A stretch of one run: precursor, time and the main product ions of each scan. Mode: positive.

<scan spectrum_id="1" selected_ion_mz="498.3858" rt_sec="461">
<mz>85.1001 89.0616 93.0715 107.0872 121.0657 133.0872 147.0817 149.0977 163.1149 165.0932 166.0955 177.1143 209.1203 247.2089 248.2098 271.1600 291.2347 292.2391 315.1838 335.2678 359.2118 485.3550</mz>
<I>0.11 0.43 0.06 0.07 0.83 0.69 0.26 0.16 0.08 0.59 0.06 0.28 0.32 1.00 0.10 0.09 0.82 0.11 0.26 0.07 0.45 0.19</I>
</scan>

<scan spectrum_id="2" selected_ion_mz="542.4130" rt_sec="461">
<mz>89.0608 121.0658 133.0869 135.0800 147.0832 149.0990 163.1142 165.0927 177.1143 209.1224 221.1401 247.2094 248.2092 291.2372 292.2386 315.1875 335.2617 359.2118 403.2414 529.3838 530.3853 542.4135</mz>
<I>0.30 0.48 0.73 0.10 0.17 0.17 0.12 0.37 0.29 0.18 0.08 1.00 0.09 0.71 0.08 0.08 0.09 0.21 0.17 0.24 0.07 0.07</I>
</scan>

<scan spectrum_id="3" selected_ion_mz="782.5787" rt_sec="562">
<mz>146.9823 184.0746 185.0781 423.3136 599.5068 721.4855 723.5025 724.5084 780.5566 782.5716</mz>
<I>0.13 1.00 0.06 0.05 0.06 0.05 0.08 0.04 0.05 0.13</I>
</scan>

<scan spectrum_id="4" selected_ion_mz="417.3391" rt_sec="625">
<mz>123.0792 135.0801 137.0589 149.0207 149.0915 150.0674 151.0439 151.0757 152.0791 153.0547 154.0568 161.0600 163.0772 165.0909 177.0900 179.0742 189.0925 191.1076 193.0906 203.1115 205.1244 417.3412</mz>
<I>0.10 0.07 0.16 0.07 0.05 0.05 0.04 1.00 0.11 0.83 0.04 0.07 0.04 0.07 0.21 0.04 0.06 0.28 0.10 0.04 0.13 0.08</I>
</scan>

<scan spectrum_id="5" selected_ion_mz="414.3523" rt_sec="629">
<mz>123.0818 150.0682 151.0753 152.0796 153.0538 165.0882 173.0927 177.0896 191.1065 411.4755 412.4735 414.3512</mz>
<I>0.07 0.15 1.00 0.17 0.12 0.07 0.05 0.11 0.22 0.08 0.08 0.21</I>
</scan>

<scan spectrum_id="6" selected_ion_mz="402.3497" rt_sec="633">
<mz>121.0666 136.0533 137.0603 138.0673 139.0705 149.0623 150.0677 151.0757 163.0776 177.0916 178.0922 191.1047 402.3523</mz>
<I>0.08 0.34 1.00 0.40 0.06 0.05 0.19 0.04 0.13 0.73 0.13 0.07 0.68</I>
</scan>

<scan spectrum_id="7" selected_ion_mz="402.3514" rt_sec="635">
<mz>108.0562 109.0642 121.0638 123.0445 136.0525 137.0599 138.0670 149.0605 150.0674 151.0729 163.0752 177.0921 178.0954 191.1070 402.3523</mz>
<I>0.03 0.04 0.04 0.03 0.39 1.00 0.46 0.05 0.17 0.06 0.08 0.81 0.10 0.06 0.61</I>
</scan>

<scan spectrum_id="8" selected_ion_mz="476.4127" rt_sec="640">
<mz>137.0594 151.0754 165.0557 165.0911 167.0716 168.0732 175.1130 179.0733 181.0888 193.0865 203.1081 207.1015 221.1161 231.1323 235.1353 333.2439 431.3519 432.3553</mz>
<I>0.07 0.23 0.15 0.05 1.00 0.10 0.05 0.07 0.06 0.21 0.04 0.18 0.12 0.04 0.08 0.04 0.68 0.25</I>
</scan>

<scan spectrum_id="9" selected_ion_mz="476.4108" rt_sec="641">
<mz>137.0589 138.0645 151.0752 161.0607 165.0558 165.0885 167.0705 168.0739 175.0778 179.0718 181.0875 191.1059 193.0840 203.1069 207.1000 217.1222 221.1148 231.1408 235.1382 319.2300 431.3577 432.3564</mz>
<I>0.11 0.07 0.44 0.08 0.14 0.11 1.00 0.13 0.08 0.14 0.08 0.08 0.22 0.11 0.27 0.13 0.10 0.08 0.08 0.07 0.79 0.30</I>
</scan>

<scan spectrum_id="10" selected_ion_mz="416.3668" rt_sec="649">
<mz>150.0679 151.0759 152.0808 164.0837 177.0917 191.1077 416.3667</mz>
<I>0.21 1.00 0.16 0.03 0.05 0.18 0.31</I>
</scan>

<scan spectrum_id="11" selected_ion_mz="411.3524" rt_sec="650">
<mz>109.0638 122.0732 123.0796 135.0813 150.0676 151.0754 152.0838 177.0915 191.1082 205.1214</mz>
<I>0.04 0.03 0.04 0.03 0.14 1.00 0.06 0.10 0.12 0.05</I>
</scan>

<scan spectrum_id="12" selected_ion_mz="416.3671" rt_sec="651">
<mz>123.0807 150.0681 151.0758 152.0809 177.0910 191.1075 416.3660</mz>
<I>0.03 0.21 1.00 0.16 0.03 0.16 0.22</I>
</scan>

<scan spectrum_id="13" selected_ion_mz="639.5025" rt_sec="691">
<mz>639.3671 639.5005</mz>
<I>0.04 1.00</I>
</scan>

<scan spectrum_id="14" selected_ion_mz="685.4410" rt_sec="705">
<mz>86.0966 132.0984 496.2752 497.2807 553.3296 577.4550 609.4009 665.4713 683.4304 683.5235 685.4422</mz>
<I>0.01 0.01 0.01 0.01 0.01 0.01 0.01 0.01 0.01 0.03 1.00</I>
</scan>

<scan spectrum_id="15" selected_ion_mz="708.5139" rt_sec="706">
<mz>439.2054 440.2077 495.2697 496.2733 551.3334 552.3344 553.3361 577.4469 607.3963 608.3993 609.4030 663.3434 663.4596 664.4613 665.4656</mz>
<I>0.10 0.04 0.67 0.22 1.00 0.33 0.06 0.03 0.96 0.43 0.07 0.03 0.89 0.51 0.11</I>
</scan>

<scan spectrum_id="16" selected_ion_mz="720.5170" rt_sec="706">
<mz>439.2079 495.2714 496.2740 551.3339 552.3378 553.3387 607.3954 608.3998 609.3996 663.4590 664.4604 665.4641 685.4423</mz>
<I>0.09 0.69 0.21 0.94 0.39 0.07 1.00 0.44 0.11 0.88 0.40 0.07 0.24</I>
</scan>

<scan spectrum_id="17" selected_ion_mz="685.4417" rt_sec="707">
<mz>86.0973 132.1028 440.2171 496.2744 497.2798 552.3371 553.3320 609.4053 683.4467 683.5341 685.4406</mz>
<I>0.01 0.04 0.01 0.01 0.01 0.01 0.01 0.01 0.01 0.01 1.00</I>
</scan>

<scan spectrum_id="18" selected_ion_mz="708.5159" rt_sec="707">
<mz>439.2072 440.2106 495.2705 496.2728 551.3322 552.3353 553.3412 607.3943 608.4005 609.4105 663.4570 664.4608 665.4668 705.5557 708.5109</mz>
<I>0.11 0.04 0.60 0.23 1.00 0.35 0.08 0.86 0.35 0.07 0.71 0.34 0.09 0.03 0.03</I>
</scan>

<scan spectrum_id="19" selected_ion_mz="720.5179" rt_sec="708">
<mz>439.2106 495.2705 496.2718 551.3342 552.3344 553.3419 607.3952 608.3979 609.4069 663.4589 664.4622 665.4714 685.4419</mz>
<I>0.11 0.71 0.20 1.00 0.35 0.06 0.99 0.35 0.08 0.82 0.36 0.10 0.27</I>
</scan>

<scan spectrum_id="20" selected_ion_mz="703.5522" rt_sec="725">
<mz>141.1274 321.2415 322.2422 383.3179 447.3140 503.3759 509.4111 531.4059 532.4094 533.4103 587.4836 641.5213 701.4759 701.5378 703.5542</mz>
<I>0.02 0.22 0.04 0.05 0.02 0.03 0.02 0.10 0.06 0.02 0.02 0.02 0.03 0.07 1.00</I>
</scan>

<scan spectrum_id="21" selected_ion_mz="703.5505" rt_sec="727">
<mz>155.1470 293.2135 321.2417 322.2427 323.2513 383.3203 384.3231 447.3228 475.3434 503.3678 531.4050 532.4072 559.4351 587.4650 588.4717 615.5019 641.5153 701.5405 703.5520</mz>
<I>0.02 0.04 0.10 0.02 0.02 0.08 0.03 0.02 0.02 0.03 0.06 0.04 0.03 0.03 0.02 0.02 0.03 0.06 1.00</I>
</scan>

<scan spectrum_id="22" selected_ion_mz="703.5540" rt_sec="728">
<mz>293.2125 321.2416 322.2447 323.2593 383.3165 384.3241 405.3018 447.3110 475.3445 476.3535 531.4091 533.4211 559.4367 587.4693 588.4664 701.5406 703.5535</mz>
<I>0.05 0.22 0.03 0.04 0.08 0.03 0.02 0.03 0.04 0.02 0.03 0.02 0.02 0.06 0.05 0.03 1.00</I>
</scan>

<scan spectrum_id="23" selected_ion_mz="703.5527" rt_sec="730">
<mz>211.2065 293.2105 321.2417 322.2436 383.3239 384.3255 409.3372 411.3505 447.3110 448.3138 475.3444 476.3454 503.3778 531.4068 549.4943 587.4700 588.4694 589.4831 615.4989 701.5392 703.5527</mz>
<I>0.02 0.03 0.24 0.02 0.08 0.03 0.02 0.03 0.05 0.02 0.04 0.02 0.03 0.02 0.02 0.12 0.04 0.02 0.03 0.06 1.00</I>
</scan>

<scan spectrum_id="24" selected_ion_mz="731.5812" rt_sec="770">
<mz>321.2402 411.3507 475.3450 476.3466 531.3992 559.4320 615.5009 731.5814</mz>
<I>0.18 0.04 0.04 0.04 0.04 0.08 0.05 1.00</I>
</scan>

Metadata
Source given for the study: food metagenome
Instrument: maXis
Food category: food_source_complex
Material: Infant_formula_NFS
Method: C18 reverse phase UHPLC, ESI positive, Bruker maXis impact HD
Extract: ethanol-water (9:1)
Setting: liquid
Dataset: GFOP - Food - Beverage - Data set 1
